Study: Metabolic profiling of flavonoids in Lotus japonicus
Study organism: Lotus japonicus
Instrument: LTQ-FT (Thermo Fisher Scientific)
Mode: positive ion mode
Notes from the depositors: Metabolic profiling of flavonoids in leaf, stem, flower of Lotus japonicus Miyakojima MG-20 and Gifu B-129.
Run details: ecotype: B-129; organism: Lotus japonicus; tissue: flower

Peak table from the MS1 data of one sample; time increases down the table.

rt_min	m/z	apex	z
0.36	224.1856	9.3e3	-
0.42	272.1910	6.7e3	-
0.68	250.2093	2.1e4	-
0.74	294.2638	2.8e4	-
0.74	252.2172	5.7e3	-
1.20	295.2670	5.3e3	-
1.26	224.1857	9.9e3	-
1.46	267.2359	9.1e3	-
1.52	272.1914	6.3e3	-
1.91	250.2094	1.7e4	-
1.91	294.2609	5.1e3	-
1.98	266.2255	2.6e3	-
2.05	224.1857	1.0e4	-
2.37	207.1590	1.2e4	-
2.76	378.0352	1.1e4	-
2.89	322.2950	6.8e3	-
2.95	250.2095	1.4e4	-
3.15	271.1880	3.4e4	-
3.22	405.2080	4.6e3	-
3.41	267.2359	9.6e3	-
3.48	224.1857	9.4e3	-
3.78	271.1880	3.3e4	-
3.85	294.2640	2.1e4	-
3.93	816.9863	1.0e4	-
3.93	235.1805	7.7e3	-
3.93	405.2035	4.6e3	-
4.01	814.9890	1.6e4	-
4.01	304.6423	4.4e3	-
4.10	811.4190	2.7e4	-
4.10	811.9207	1.3e4	-
4.10	207.1591	1.2e4	-
4.10	405.4581	4.6e3	-
4.26	378.0354	2.5e4	-
4.26	810.3927	9.4e3	-
4.26	267.2361	5.8e3	-
4.33	250.2094	1.2e4	-
4.41	610.2720	4.0e3	-
4.49	405.2084	1.0e4	-
4.49	810.8945	8.7e3	-
4.49	405.4590	7.4e3	-
4.57	1101.6974	2.2e4	1
4.57	376.0384	2.1e4	-
4.57	380.0324	9.8e3	-
4.86	271.1880	2.8e4	-
4.92	265.0155	2.3e4	-
4.92	499.8830	1.8e4	-
4.92	609.2687	1.7e4	-
4.99	257.9771	3.6e4	-
4.99	208.0393	2.9e4	-
4.99	629.8414	1.9e4	-
4.99	273.9549	1.7e4	-
4.99	280.9901	1.4e4	-
5.11	317.1812	2.4e4	-
5.17	315.9411	3.1e4	-
5.23	610.2848	3.5e4	-
5.23	213.0184	3.3e4	-
5.23	570.3257	2.9e4	-
5.23	333.1547	8.3e3	-
5.29	208.0395	2.3e4	-
5.55	287.1589	2.8e4	-
6.12	304.6387	1.1e4	-
6.16	490.1690	3.2e4	-
6.16	227.5583	2.9e4	-
6.16	236.1130	2.7e4	-
6.16	811.9195	1.6e4	-
6.16	223.4612	1.0e4	-
6.16	405.2061	9.4e3	-
6.16	1101.6518	5.3e3	-
6.20	326.1165	3.2e4	-
6.20	614.1818	2.5e4	-
6.20	236.1127	2.3e4	-
6.20	204.0867	1.6e4	-
6.24	365.1056	3.5e4	-
6.24	785.2405	3.2e4	-
6.24	741.2327	2.7e4	-
6.24	360.1462	2.7e4	-
6.24	203.0525	1.5e4	-
6.24	249.2044	1.0e4	-
6.30	396.0907	2.7e4	-
6.30	290.0762	1.9e4	-
6.30	810.3928	1.2e4	-
6.30	405.2087	9.0e3	-
6.36	609.2684	3.0e4	1
6.36	304.6410	1.7e4	-
6.36	304.6432	1.1e4	-
6.36	561.8409	1.1e4	-
6.42	1139.6092	3.3e4	1
6.42	569.8275	2.7e4	2
6.42	570.3210	1.1e4	-
6.64	271.5667	2.2e4	-
6.64	702.2676	1.6e4	-
6.68	382.0783	1.9e4	-
6.68	707.2051	7.2e3	-
6.74	287.1619	3.6e4	-
6.74	785.2415	3.4e4	-
6.74	504.1841	3.1e4	-
6.74	475.1775	3.0e4	-
6.74	1038.8441	2.9e4	-
6.74	1217.3887	2.4e4	-
6.74	614.1819	1.8e4	-
